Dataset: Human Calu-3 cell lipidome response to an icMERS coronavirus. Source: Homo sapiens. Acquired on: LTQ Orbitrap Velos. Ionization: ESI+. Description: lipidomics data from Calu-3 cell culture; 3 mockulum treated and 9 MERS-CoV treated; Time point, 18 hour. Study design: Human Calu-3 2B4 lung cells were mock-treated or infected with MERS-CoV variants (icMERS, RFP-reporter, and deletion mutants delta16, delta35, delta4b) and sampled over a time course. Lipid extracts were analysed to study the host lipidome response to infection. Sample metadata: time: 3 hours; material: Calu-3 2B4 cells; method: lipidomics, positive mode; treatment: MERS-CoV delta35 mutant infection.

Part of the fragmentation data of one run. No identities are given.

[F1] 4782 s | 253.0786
236.218:10 235.070:71 217.182:13 210.995:100 207.181:5 197.120:4 196.131:12 195.116:12 194.213:5 193.003:74 181.049:4 168.998:11 155.106:4 150.977:4 138.170:5 137.091:6 123.016:6 109.116:5

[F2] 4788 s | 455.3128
438.378:39 437.353:100 415.753:9 411.820:14 403.319:9 397.221:18 395.299:64 389.334:12 381.187:15 373.190:18 371.245:31 367.269:16 329.266:13 325.214:24 267.118:14 256.226:10 225.092:10 209.170:12

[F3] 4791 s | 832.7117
814.794:15 789.553:3 774.561:4 773.575:5 772.588:8 770.806:3 769.524:3 747.428:4 648.772:3 633.763:3 590.352:3 561.563:9 535.532:3 503.102:3 430.138:3 355.052:6 186.031:4 183.929:100

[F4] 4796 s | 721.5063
704.983:49 703.853:92 702.892:32 691.120:19 685.597:62 665.521:18 663.568:24 661.584:100 659.635:22 658.227:23 647.672:28 639.655:46 637.269:19 636.349:64 623.667:19 597.616:42 551.359:24 184.060:87

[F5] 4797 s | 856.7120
839.850:9 838.954:21 820.984:5 813.917:8 798.970:5 797.762:59 796.706:21 771.819:6 715.853:6 677.913:4 600.651:22 599.746:22 578.632:5 577.641:5 574.645:4 573.357:24 571.851:4 184.061:100

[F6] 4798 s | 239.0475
222.203:7 221.193:100 203.203:7 197.026:53 196.163:25 195.066:3 182.056:14 181.151:9 179.037:87 178.112:3 177.156:8 161.045:4 151.003:3 137.069:7 133.022:9 124.976:7 123.060:7 89.021:3

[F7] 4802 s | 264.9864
264.986:79 247.971:2 247.242:7 224.979:25 223.978:81 222.977:100 221.992:7 149.132:2 121.101:2 111.116:2 109.101:2 97.101:3

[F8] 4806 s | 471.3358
454.296:50 453.337:100 429.463:10 413.227:23 412.223:20 411.124:71 397.207:14 387.088:11 386.077:13 383.214:23 348.992:10 341.280:15 339.287:22 330.314:26 329.222:19 325.102:12 305.208:10 270.205:9

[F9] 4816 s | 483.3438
483.350:100 475.220:13 474.347:7 466.436:35 465.534:53 464.872:13 455.470:8 447.365:5 425.251:10 423.276:14 399.143:7 377.343:8 343.229:13 329.127:6 311.154:6 258.980:10 239.128:6 136.970:6

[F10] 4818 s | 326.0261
266.989:100 266.005:40 224.979:35 223.978:4 222.994:3

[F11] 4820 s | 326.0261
318.197:8 309.247:31 308.283:100 307.278:14 298.216:8 291.246:11 290.160:10 289.256:6 284.330:7 269.238:8 268.291:18 267.075:34 265.994:84 263.893:17 253.159:9 248.217:8 208.032:9 180.147:9

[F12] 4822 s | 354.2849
337.266:40 336.264:21 318.277:5 313.028:3 312.271:2 296.082:2 294.126:6 292.289:2 280.239:3 279.252:2 272.076:3 270.198:3 267.083:3 223.180:2 175.032:73 103.001:100

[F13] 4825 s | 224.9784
208.197:18 207.070:100 197.216:5 184.163:12 183.171:18 182.223:4 179.186:17 168.085:7 165.096:9 164.141:3 153.164:4 151.056:6 149.102:5 146.999:4 137.142:7 124.164:4 123.108:6 111.090:4

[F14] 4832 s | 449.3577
432.327:24 431.425:100 413.407:12 391.287:14 389.398:36 387.451:9 367.189:10 365.074:9 361.393:10 291.211:44 290.264:39 289.277:18 179.082:12 149.074:8 143.083:8 142.089:31 141.068:39 85.062:11

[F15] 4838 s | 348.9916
337.137:10 332.162:34 331.255:100 330.349:15 321.332:14 313.296:13 307.346:10 305.243:9 303.278:15 289.210:30 285.788:19 275.082:15 266.997:14 248.191:11 233.113:10 203.194:9 179.197:12 151.138:9

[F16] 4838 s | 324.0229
265.990:2 264.987:100 264.003:44 238.999:3 222.977:19

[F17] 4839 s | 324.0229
315.110:6 307.185:21 306.214:100 305.377:28 289.335:6 288.206:10 283.119:9 282.104:19 280.294:12 278.200:5 266.052:11 264.976:35 264.102:55 250.162:15 245.158:19 179.974:18 179.045:8 177.112:9

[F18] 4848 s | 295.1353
277.213:30 277.170:20 277.135:30 237.106:20 237.060:34 235.129:25 221.115:26 211.058:17 207.100:43 191.105:19 180.916:35 179.027:100 178.970:22 151.118:16 138.001:38

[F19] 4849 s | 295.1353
278.248:11 277.188:100 267.210:7 259.205:6 254.084:5 253.092:13 237.078:28 235.164:20 222.015:5 207.169:8 193.191:9 185.135:5 161.052:5 157.147:7 143.003:5 125.085:6 123.043:9 119.014:6

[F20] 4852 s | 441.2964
432.825:32 424.398:28 423.394:100 405.382:35 399.265:15 385.245:17 383.191:28 381.243:53 365.328:18 359.216:26 356.977:20 356.056:16 353.285:17 315.171:35 311.152:32 309.176:17 255.111:17 184.941:19

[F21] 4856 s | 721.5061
704.681:75 703.674:100 702.769:12 663.797:25 661.461:68 648.112:11 647.430:17 639.464:23 636.414:17 617.695:12 606.632:17 605.907:18 595.474:21 588.546:13 459.299:12 332.954:15 293.194:12 184.032:91

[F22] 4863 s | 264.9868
264.987:79 247.971:3 247.242:7 224.979:28 223.978:73 222.977:100 221.993:5 149.132:2

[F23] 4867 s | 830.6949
813.770:3 812.869:12 794.710:7 772.878:10 771.788:17 770.694:15 742.726:4 689.812:15 671.664:3 636.459:3 631.802:3 601.441:3 574.652:4 573.838:5 571.910:3 504.692:3 372.378:3 184.041:100

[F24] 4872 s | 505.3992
497.537:16 496.865:18 488.372:19 487.488:100 469.549:15 463.060:7 459.425:10 447.995:5 447.216:9 446.358:5 445.499:24 444.822:6 443.458:8 423.163:6 417.301:11 346.242:5 337.273:9 325.337:6

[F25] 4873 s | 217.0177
199.152:100 189.199:7 183.086:36 175.105:16 173.056:29 159.061:4 157.965:7 157.057:66 155.084:50 147.130:3 140.069:8 135.107:3 130.025:4 129.067:8 117.087:4 111.081:4 109.035:8 85.956:2

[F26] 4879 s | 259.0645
242.226:46 241.228:100 227.088:28 217.944:10 217.114:30 216.010:21 215.260:13 205.130:17 202.019:9 199.071:45 198.192:25 196.994:12 185.180:26 175.129:13 173.944:10 171.100:28 147.080:20 88.984:16

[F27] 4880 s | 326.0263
266.989:100 266.005:41 224.979:33 223.978:4 222.994:3

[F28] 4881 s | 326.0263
318.233:8 309.234:19 308.190:100 307.311:26 290.147:13 284.261:12 280.224:17 268.254:15 267.131:31 266.097:67 264.189:9 210.050:7 196.111:8 191.188:11 183.121:9 153.154:9 137.041:9 125.951:10

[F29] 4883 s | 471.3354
463.130:18 456.196:10 454.459:17 453.422:100 427.475:14 413.347:61 411.347:44 409.409:9 397.318:18 389.085:14 386.222:14 383.358:27 365.299:10 337.293:12 331.365:10 330.247:13 301.220:11 253.264:12

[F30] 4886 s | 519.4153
510.465:9 502.460:25 501.486:100 491.459:5 483.568:15 471.232:6 461.460:30 459.369:40 457.397:8 445.486:11 443.483:10 437.418:7 435.120:5 434.322:24 431.508:6 403.306:8 387.363:10 253.159:5
